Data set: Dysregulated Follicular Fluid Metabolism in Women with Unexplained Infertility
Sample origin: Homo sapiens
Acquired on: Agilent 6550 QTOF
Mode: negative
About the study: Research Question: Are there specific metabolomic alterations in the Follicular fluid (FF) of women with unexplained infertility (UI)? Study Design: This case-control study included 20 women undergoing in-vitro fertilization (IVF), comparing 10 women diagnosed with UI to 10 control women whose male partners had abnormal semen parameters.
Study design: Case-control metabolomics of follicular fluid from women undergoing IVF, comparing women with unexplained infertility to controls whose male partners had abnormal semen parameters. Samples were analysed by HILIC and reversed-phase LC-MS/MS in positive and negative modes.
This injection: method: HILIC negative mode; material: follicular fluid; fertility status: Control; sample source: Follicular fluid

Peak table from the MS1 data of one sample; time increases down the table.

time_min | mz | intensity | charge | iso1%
0.49 | 815.0018 | 8.2e2 | - | -
0.49 | 416.9853 | 7.2e2 | - | -
0.49 | 845.0128 | 6.9e2 | - | -
0.49 | 576.9913 | 6.9e2 | - | -
0.49 | 443.1652 | 6.6e2 | - | -
0.51 | 915.0091 | 7.7e2 | - | -
0.51 | 118.0255 | 7.5e2 | - | -
0.51 | 529.0021 | 6.7e2 | - | -
0.51 | 627.0029 | 6.4e2 | - | -
0.51 | 595.0004 | 6.3e2 | - | -
0.51 | 629.5463 | 6.3e2 | - | -
0.51 | 544.9893 | 6.2e2 | - | -
0.51 | 323.0681 | 5.6e2 | - | -
0.52 | 987.0184 | 9.3e2 | - | -
0.52 | 309.1120 | 8.7e2 | - | -
0.52 | 895.0129 | 8.2e2 | - | -
0.52 | 843.0136 | 8.0e2 | - | -
0.52 | 785.0136 | 7.5e2 | - | -
0.52 | 568.9984 | 6.8e2 | - | -
0.52 | 430.9795 | 6.6e2 | - | -
0.52 | 333.0943 | 6.0e2 | - | -
0.52 | 552.9992 | 5.9e2 | - | -
0.56 | 883.0107 | 7.9e2 | - | -
0.56 | 660.9908 | 7.7e2 | - | -
0.56 | 680.9988 | 7.7e2 | - | -
0.56 | 351.1287 | 7.4e2 | - | -
0.58 | 657.0059 | 8.0e2 | - | -
0.58 | 658.9997 | 7.4e2 | - | -
0.59 | 921.0196 | 8.6e2 | - | -
0.59 | 679.0009 | 8.5e2 | - | -
0.59 | 674.9941 | 8.3e2 | - | -
0.59 | 737.0059 | 8.1e2 | - | -
0.59 | 146.0204 | 7.3e2 | - | -
0.59 | 634.9952 | 7.3e2 | - | -
0.59 | 561.0018 | 6.5e2 | - | -
0.59 | 490.9843 | 5.5e2 | - | -
0.61 | 171.0100 | 1.1e3 | - | -
0.61 | 253.0146 | 9.9e2 | - | -
0.61 | 543.0032 | 7.1e2 | - | -
0.61 | 499.0005 | 6.8e2 | - | -
